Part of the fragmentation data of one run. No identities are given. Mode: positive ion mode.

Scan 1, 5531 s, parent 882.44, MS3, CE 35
mz_values <- c(862.933, 485.178, 837.257, 838.303, 354.101, 617.593, 793.270, 751.820, 515.306, 482.303, 335.259, 487.115, 291.301, 557.563)
intensity_values <- c(100, 40, 26, 25, 24, 23, 20, 15, 15, 14, 14, 11, 9, 9)

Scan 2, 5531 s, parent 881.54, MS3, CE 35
mz_values <- c(643.956, 335.479, 510.907, 255.745, 353.488, 705.307)
intensity_values <- c(100, 69, 57, 30, 23, 20)

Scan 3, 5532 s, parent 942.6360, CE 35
mz_values <- c(925.499, 334.981, 291.303, 731.007, 397.195, 793.490, 779.738, 485.312, 837.260, 881.377, 617.384, 555.241, 469.129, 705.427, 529.250, 862.938, 780.948, 645.585, 317.127, 305.264, 755.799, 353.222)
intensity_values <- c(100, 7, 5, 4, 4, 3, 3, 3, 3, 2, 2, 2, 2, 2, 2, 2, 2, 2, 2, 1, 1, 1)

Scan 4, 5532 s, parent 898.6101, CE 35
mz_values <- c(882.414, 881.456, 837.480, 529.072, 291.226, 335.252, 353.010, 279.078, 308.990, 557.345, 442.056, 485.364, 336.222, 441.132, 599.180, 573.492, 265.150, 486.508, 292.274, 298.923, 450.214, 794.400)
intensity_values <- c(100, 62, 10, 10, 9, 7, 6, 6, 6, 6, 5, 5, 5, 4, 4, 3, 3, 3, 3, 3, 3, 3)

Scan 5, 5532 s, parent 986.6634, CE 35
mz_values <- c(969.439, 970.410, 529.261, 291.329, 618.459, 573.330, 663.396, 335.198, 799.685, 838.350, 882.271, 574.257, 353.039, 557.128, 555.219, 469.102, 387.973, 492.425, 308.864, 470.023, 617.409, 553.191)
intensity_values <- c(100, 72, 10, 10, 8, 7, 7, 6, 6, 4, 4, 4, 4, 4, 4, 4, 3, 3, 3, 3, 3, 3)

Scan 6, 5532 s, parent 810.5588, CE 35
mz_values <- c(793.359, 291.244, 485.383, 661.477, 353.140, 317.027, 749.278, 247.086, 674.738, 309.326, 680.100, 340.805, 397.194, 235.027, 379.287, 563.609, 687.399, 704.992, 273.228, 441.324, 449.292, 667.562)
intensity_values <- c(100, 4, 3, 3, 3, 2, 2, 2, 2, 2, 2, 2, 2, 2, 2, 2, 1, 1, 1, 1, 1, 1)

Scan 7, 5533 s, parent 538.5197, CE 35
mz_values <- c(520.461, 265.007, 243.274, 170.994, 521.295, 183.989, 305.321, 423.308, 492.474, 475.427, 494.300, 353.073, 503.411)
intensity_values <- c(100, 4, 3, 2, 2, 2, 2, 1, 1, 1, 1, 1, 1)

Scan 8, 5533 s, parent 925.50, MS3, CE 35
mz_values <- c(441.387, 837.635, 581.489, 881.562, 367.410, 493.180, 568.190, 513.350, 334.936, 527.455)
intensity_values <- c(100, 88, 56, 47, 46, 42, 37, 28, 23, 21)

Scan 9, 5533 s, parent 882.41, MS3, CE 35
mz_values <- c(432.761, 377.225, 773.051, 291.513, 335.432, 690.193)
intensity_values <- c(100, 98, 86, 84, 78, 58)

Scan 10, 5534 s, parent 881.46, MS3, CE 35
mz_values <- c(383.498, 793.448, 335.384, 777.682, 837.550)
intensity_values <- c(100, 43, 33, 32, 20)

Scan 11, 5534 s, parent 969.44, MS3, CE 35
mz_values <- c(789.340)
intensity_values <- c(100)

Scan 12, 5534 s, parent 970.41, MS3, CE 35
mz_values <- c(661.141, 609.405, 305.166)
intensity_values <- c(100, 55, 54)

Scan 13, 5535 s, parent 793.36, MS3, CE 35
mz_values <- c(705.483, 775.403, 485.427, 281.010, 353.391, 247.465, 291.205)
intensity_values <- c(100, 66, 57, 37, 32, 22, 20)

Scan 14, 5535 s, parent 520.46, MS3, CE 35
mz_values <- c(264.230, 502.664, 236.199, 490.437, 256.327, 252.392, 282.525, 250.134)
intensity_values <- c(100, 42, 14, 11, 8, 4, 4, 2)

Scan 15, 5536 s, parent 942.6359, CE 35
mz_values <- c(925.489, 335.243, 291.124, 309.216, 573.196, 617.195, 529.432, 557.392, 485.090, 399.179, 837.419, 397.132, 881.383, 907.237, 780.840, 319.272, 361.286, 731.440, 510.939, 779.594, 659.387, 799.443)
intensity_values <- c(100, 5, 4, 3, 3, 3, 3, 3, 3, 2, 2, 2, 2, 2, 2, 1, 1, 1, 1, 1, 1, 1)

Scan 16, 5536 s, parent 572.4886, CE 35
mz_values <- c(439.396, 327.248, 383.454, 299.286, 411.351, 355.317, 554.237)
intensity_values <- c(100, 55, 30, 21, 16, 15, 3)

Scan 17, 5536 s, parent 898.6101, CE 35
mz_values <- c(882.378, 881.399, 838.509, 309.172, 397.243, 485.333, 617.327, 362.704, 645.411, 755.292, 837.631, 299.108, 431.360, 292.156, 425.415, 756.400, 662.476, 268.140, 468.116, 573.429, 529.088, 513.309)
intensity_values <- c(100, 61, 6, 5, 5, 4, 3, 3, 3, 3, 3, 3, 3, 3, 2, 2, 2, 2, 2, 1, 1, 1)

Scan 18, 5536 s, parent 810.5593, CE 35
mz_values <- c(793.381, 291.258, 335.249, 667.412, 749.447, 705.389, 397.048, 309.033, 661.679, 573.279, 379.133, 253.267, 775.163, 264.828, 441.301, 744.669, 509.553, 791.707, 299.312, 555.209, 423.478, 258.152)
intensity_values <- c(100, 9, 7, 7, 6, 6, 4, 3, 3, 3, 3, 2, 2, 2, 2, 2, 2, 2, 1, 1, 1, 1)

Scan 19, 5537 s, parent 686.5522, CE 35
mz_values <- c(355.185, 637.508, 549.540, 383.399, 381.446, 409.349, 425.105, 539.435, 655.269, 520.527, 344.421, 239.278, 668.516, 521.682, 606.131, 613.371, 566.444, 411.392, 667.493, 356.750, 558.315, 395.805)
intensity_values <- c(100, 75, 57, 47, 38, 37, 34, 28, 26, 23, 20, 17, 16, 15, 14, 12, 11, 10, 10, 9, 8, 6)

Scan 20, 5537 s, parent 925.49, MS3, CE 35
mz_values <- c(601.349, 837.078, 289.456, 359.100, 499.186, 270.832, 661.292, 775.089)
intensity_values <- c(100, 53, 47, 46, 43, 40, 38, 35)

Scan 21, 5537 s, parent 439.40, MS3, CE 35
mz_values <- c(210.971, 154.892, 183.029, 239.038, 136.861, 127.063, 193.317, 267.164, 333.493, 313.208, 222.967, 400.271)
intensity_values <- c(100, 97, 54, 28, 26, 25, 11, 8, 7, 5, 5, 3)

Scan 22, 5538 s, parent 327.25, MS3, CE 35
mz_values <- c(154.961, 137.024, 98.983, 109.003)
intensity_values <- c(100, 16, 15, 4)

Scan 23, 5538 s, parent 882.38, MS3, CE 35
mz_values <- c(292.156, 617.212, 749.548, 379.088, 662.496, 837.575, 334.772, 711.352, 397.122, 353.454, 469.211, 730.824, 325.450, 793.221, 265.152, 733.477, 363.227, 710.616, 279.064, 343.183, 311.124)
intensity_values <- c(100, 98, 85, 82, 73, 70, 60, 57, 52, 48, 46, 43, 42, 36, 34, 33, 30, 21, 21, 20, 16)

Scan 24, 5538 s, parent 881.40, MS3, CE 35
mz_values <- c(353.080, 835.530, 346.520)
intensity_values <- c(100, 26, 15)

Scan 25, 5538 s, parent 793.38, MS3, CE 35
mz_values <- c(291.382, 214.739, 335.125, 255.007, 441.233, 323.098, 591.445, 327.261, 485.411, 705.331, 573.058, 342.673)
intensity_values <- c(100, 74, 68, 66, 58, 51, 46, 43, 41, 33, 19, 17)

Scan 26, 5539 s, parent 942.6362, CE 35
mz_values <- c(925.369, 291.233, 353.114, 881.344, 397.036, 661.351, 779.642, 335.083, 799.320, 557.281, 601.357, 361.226, 775.349, 485.193, 299.232, 317.319, 617.390, 926.080, 837.352, 378.846, 687.659, 309.297)
intensity_values <- c(100, 9, 5, 4, 4, 4, 3, 3, 3, 2, 2, 2, 2, 2, 2, 2, 2, 1, 1, 1, 1, 1)

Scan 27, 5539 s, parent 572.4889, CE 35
mz_values <- c(439.432, 327.222, 383.443, 411.463, 355.344, 299.302, 467.227, 554.248, 541.155, 385.364)
intensity_values <- c(100, 50, 31, 22, 17, 14, 5, 4, 1, 1)

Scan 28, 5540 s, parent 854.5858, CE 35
mz_values <- c(837.425, 335.021, 513.352, 291.251, 711.378, 557.425, 353.353, 511.379, 793.486, 387.283, 378.678, 687.633, 441.081, 275.177, 819.009, 298.909, 267.262, 475.373, 749.184, 782.888, 363.058, 485.367)
intensity_values <- c(100, 5, 4, 4, 3, 3, 3, 3, 2, 2, 2, 2, 2, 2, 2, 2, 2, 2, 1, 1, 1, 1)

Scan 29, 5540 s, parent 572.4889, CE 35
mz_values <- c(439.478, 327.220, 440.513, 328.304, 383.390, 299.302, 355.263, 411.378, 384.305, 412.336, 555.352, 515.841, 426.694, 467.357, 499.668, 481.778)
intensity_values <- c(100, 64, 63, 36, 24, 22, 19, 17, 17, 7, 4, 2, 1, 1, 1, 1)

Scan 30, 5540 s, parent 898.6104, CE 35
mz_values <- c(882.447, 883.389, 397.161, 881.686, 300.234, 794.659, 308.198, 839.297, 486.267, 440.868, 487.128, 706.645, 335.088, 854.329, 558.717, 756.569, 515.103, 647.622, 292.331, 353.270, 336.188, 450.142)
intensity_values <- c(100, 93, 9, 8, 6, 5, 5, 4, 4, 4, 4, 4, 4, 4, 4, 4, 4, 4, 3, 3, 3, 3)

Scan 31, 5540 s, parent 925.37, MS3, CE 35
mz_values <- c(502.278)
intensity_values <- c(100)

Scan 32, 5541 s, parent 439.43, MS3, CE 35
mz_values <- c(211.089, 183.064, 137.087, 239.219, 155.193, 127.168, 201.086, 165.313, 213.336, 151.061)
intensity_values <- c(100, 68, 53, 39, 30, 14, 10, 7, 6, 5)

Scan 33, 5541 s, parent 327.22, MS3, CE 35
mz_values <- c(155.018, 98.911, 137.005, 94.918)
intensity_values <- c(100, 31, 6, 3)

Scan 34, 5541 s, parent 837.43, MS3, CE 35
mz_values <- c(749.564, 775.162, 525.770, 291.454)
intensity_values <- c(100, 75, 30, 27)

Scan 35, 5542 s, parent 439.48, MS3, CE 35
mz_values <- c(239.065, 155.040, 137.279, 183.109, 193.200, 211.005)
intensity_values <- c(100, 66, 65, 52, 34, 26)

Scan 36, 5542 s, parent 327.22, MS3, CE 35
mz_values <- c(154.820, 99.052, 211.209, 94.956)
intensity_values <- c(100, 63, 57, 22)

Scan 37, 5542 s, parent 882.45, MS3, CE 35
mz_values <- c(750.668)
intensity_values <- c(100)

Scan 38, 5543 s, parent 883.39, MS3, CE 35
mz_values <- c(744.390, 345.308, 291.225, 239.775, 826.477, 309.182, 355.468, 647.300, 376.202)
intensity_values <- c(100, 48, 44, 37, 27, 18, 18, 18, 14)

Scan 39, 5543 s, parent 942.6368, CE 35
mz_values <- c(926.569, 925.380, 617.349, 335.067, 397.165, 513.330, 486.050, 882.450, 838.345, 800.385, 291.333, 557.529, 343.163, 662.495, 354.177, 441.007, 907.470, 308.975, 529.584, 618.349, 514.096, 265.160)
intensity_values <- c(100, 52, 8, 6, 6, 4, 4, 4, 4, 4, 4, 4, 4, 3, 3, 3, 3, 2, 2, 2, 2, 2)

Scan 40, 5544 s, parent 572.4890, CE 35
mz_values <- c(439.418, 327.354, 383.430, 411.503, 355.329, 299.293, 554.394, 341.206, 405.803, 467.249)
intensity_values <- c(100, 58, 31, 24, 17, 16, 2, 1, 1, 1)

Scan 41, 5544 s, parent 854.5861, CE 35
mz_values <- c(837.435, 793.348, 749.459, 711.484, 291.189, 335.250, 309.308, 485.223, 353.228, 289.332, 599.116, 465.214, 467.091, 661.202, 379.088, 573.332, 317.141, 261.248, 397.060, 441.031, 705.331, 557.329)
intensity_values <- c(100, 7, 6, 5, 4, 4, 3, 2, 2, 2, 2, 2, 2, 2, 2, 1, 1, 1, 1, 1, 1, 1)

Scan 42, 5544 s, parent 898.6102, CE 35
mz_values <- c(882.422, 883.397, 292.170, 308.997, 794.366, 756.238, 839.331, 336.204, 601.620, 335.202, 864.474, 354.120, 576.517, 530.245, 441.298, 344.931, 838.499, 301.323, 515.340, 881.125, 750.415, 398.283)
intensity_values <- c(100, 53, 6, 6, 6, 5, 4, 3, 3, 3, 2, 2, 2, 2, 2, 2, 2, 2, 2, 2, 2, 1)

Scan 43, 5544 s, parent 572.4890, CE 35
mz_values <- c(439.438, 327.294, 440.422, 383.389, 299.366, 328.271, 411.419, 355.333, 384.399, 356.321, 300.353, 555.499)
intensity_values <- c(100, 60, 39, 37, 25, 22, 21, 16, 13, 6, 4, 2)

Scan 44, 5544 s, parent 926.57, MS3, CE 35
mz_values <- c(473.163, 558.495, 731.706, 780.110, 800.458, 360.731)
intensity_values <- c(100, 89, 75, 30, 26, 26)

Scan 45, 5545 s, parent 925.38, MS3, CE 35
mz_values <- c(353.335, 760.655, 335.518, 289.166, 402.643, 266.640, 763.577, 533.850, 244.130, 617.415)
intensity_values <- c(100, 88, 71, 50, 49, 38, 37, 33, 19, 17)

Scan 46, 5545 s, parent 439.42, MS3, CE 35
mz_values <- c(154.956, 210.979, 238.775, 201.081, 154.091, 137.036)
intensity_values <- c(100, 38, 15, 14, 13, 13)

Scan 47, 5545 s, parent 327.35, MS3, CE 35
mz_values <- c(154.958, 98.959, 136.975, 108.901, 211.373)
intensity_values <- c(100, 48, 9, 5, 3)

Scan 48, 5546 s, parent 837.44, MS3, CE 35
mz_values <- c(262.983, 279.173, 618.288, 623.456, 617.242, 245.412, 573.191, 529.469)
intensity_values <- c(100, 68, 45, 41, 36, 34, 31, 29)

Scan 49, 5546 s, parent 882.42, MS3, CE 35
mz_values <- c(574.404, 480.920)
intensity_values <- c(100, 29)

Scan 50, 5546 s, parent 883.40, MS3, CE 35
mz_values <- c(865.453, 278.367, 378.620, 753.409, 397.106, 854.638, 277.114, 741.103, 292.632, 838.495, 291.300)
intensity_values <- c(100, 58, 39, 29, 28, 28, 25, 24, 22, 18, 18)

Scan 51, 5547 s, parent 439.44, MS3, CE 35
mz_values <- c(154.970, 211.081, 183.055, 142.957, 238.969, 249.109, 267.324, 330.533, 136.984, 124.788, 212.231)
intensity_values <- c(100, 85, 61, 20, 15, 13, 13, 13, 12, 9, 8)

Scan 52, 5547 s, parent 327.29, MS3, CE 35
mz_values <- c(155.040, 98.956, 136.876, 280.458)
intensity_values <- c(100, 10, 10, 7)

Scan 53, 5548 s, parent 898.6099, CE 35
mz_values <- c(881.366, 837.489, 353.214, 484.983, 335.181, 397.156, 755.310, 513.219, 343.418, 793.344, 291.116, 309.066, 510.938, 529.078, 265.090, 863.234, 423.088, 573.308, 617.356, 333.320, 425.039, 441.379)
intensity_values <- c(100, 9, 6, 5, 4, 4, 4, 4, 4, 4, 3, 3, 3, 3, 3, 3, 3, 3, 2, 2, 2, 2)

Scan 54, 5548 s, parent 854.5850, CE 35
mz_values <- c(837.368, 291.342, 309.376, 485.178, 749.277, 617.364, 711.367, 793.372, 279.075, 353.215, 335.107, 317.316, 265.065, 529.187, 299.166, 397.275, 343.237, 511.405, 271.181, 371.361, 838.026, 323.135)
intensity_values <- c(100, 7, 5, 5, 4, 3, 3, 3, 3, 3, 3, 3, 2, 2, 2, 2, 2, 1, 1, 1, 1, 1)

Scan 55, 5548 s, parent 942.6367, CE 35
mz_values <- c(926.422, 925.410, 881.431, 397.189, 334.975, 353.028, 659.515, 291.240, 336.153, 882.566, 555.296, 309.040, 838.440, 378.820, 485.157, 645.464, 908.271, 779.857, 426.258, 554.200, 580.210, 687.311)
intensity_values <- c(100, 66, 8, 5, 5, 4, 4, 3, 3, 3, 3, 3, 2, 2, 2, 2, 2, 2, 2, 2, 2, 2)

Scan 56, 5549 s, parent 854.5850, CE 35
mz_values <- c(837.382, 838.364, 335.206, 291.292, 353.064, 793.400, 711.478, 529.159, 485.192, 749.472, 265.085, 573.152, 317.201, 617.275, 750.444, 661.409, 643.191, 397.119, 309.086, 555.151, 299.190, 425.177)
intensity_values <- c(100, 36, 5, 5, 3, 3, 3, 3, 2, 2, 2, 2, 2, 2, 2, 2, 2, 2, 1, 1, 1, 1)

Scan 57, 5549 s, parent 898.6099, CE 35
mz_values <- c(882.418, 883.488, 291.226, 309.120, 292.299, 335.105, 750.656, 574.402, 558.285, 397.052, 426.085, 336.212, 838.222, 273.260, 555.979, 486.153, 644.245, 839.382, 441.377, 756.414, 602.414, 397.762)
intensity_values <- c(100, 58, 7, 4, 4, 3, 3, 3, 2, 2, 2, 2, 2, 2, 2, 2, 2, 2, 2, 2, 2, 2)

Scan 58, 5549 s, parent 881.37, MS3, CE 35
mz_values <- c(335.416, 422.647, 343.032, 863.441, 775.340, 291.259, 485.223, 661.605, 793.640)
intensity_values <- c(100, 69, 60, 39, 29, 25, 23, 23, 19)

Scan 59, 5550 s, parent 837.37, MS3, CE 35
mz_values <- c(529.338, 573.437, 578.105, 738.146, 568.630, 793.560, 289.587, 400.490)
intensity_values <- c(100, 54, 49, 41, 30, 27, 19, 17)

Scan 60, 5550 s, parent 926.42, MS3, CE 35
mz_values <- c(907.553, 648.206, 455.722, 335.275, 621.015, 617.670, 557.619)
intensity_values <- c(100, 22, 19, 15, 14, 13, 10)

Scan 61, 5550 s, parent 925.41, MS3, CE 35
mz_values <- c(387.516, 291.339, 306.750, 663.771, 819.767)
intensity_values <- c(100, 81, 73, 43, 20)

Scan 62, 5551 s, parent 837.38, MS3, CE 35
mz_values <- c(793.472, 466.497, 387.230, 247.505, 333.301, 529.242, 475.185, 352.843, 557.493, 695.142, 749.365, 317.182)
intensity_values <- c(100, 31, 27, 25, 18, 16, 15, 13, 13, 12, 12, 10)

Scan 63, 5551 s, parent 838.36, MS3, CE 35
mz_values <- c(291.165, 555.147, 335.072, 353.262, 394.749, 529.201, 793.227, 485.317, 468.890, 309.042, 749.201, 263.126, 617.297, 449.422, 661.763, 686.891, 380.240, 820.323, 265.340, 252.975, 379.142, 424.787)
intensity_values <- c(100, 51, 50, 42, 42, 40, 36, 33, 29, 28, 27, 26, 25, 21, 18, 16, 16, 16, 15, 15, 14, 13)

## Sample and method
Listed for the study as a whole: food metagenome, blank sample
Acquired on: LTQ-FT (Thermo Fisher Scientific)
Sample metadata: organism: food metagenome; food: Cheese (Parmesan)
Title: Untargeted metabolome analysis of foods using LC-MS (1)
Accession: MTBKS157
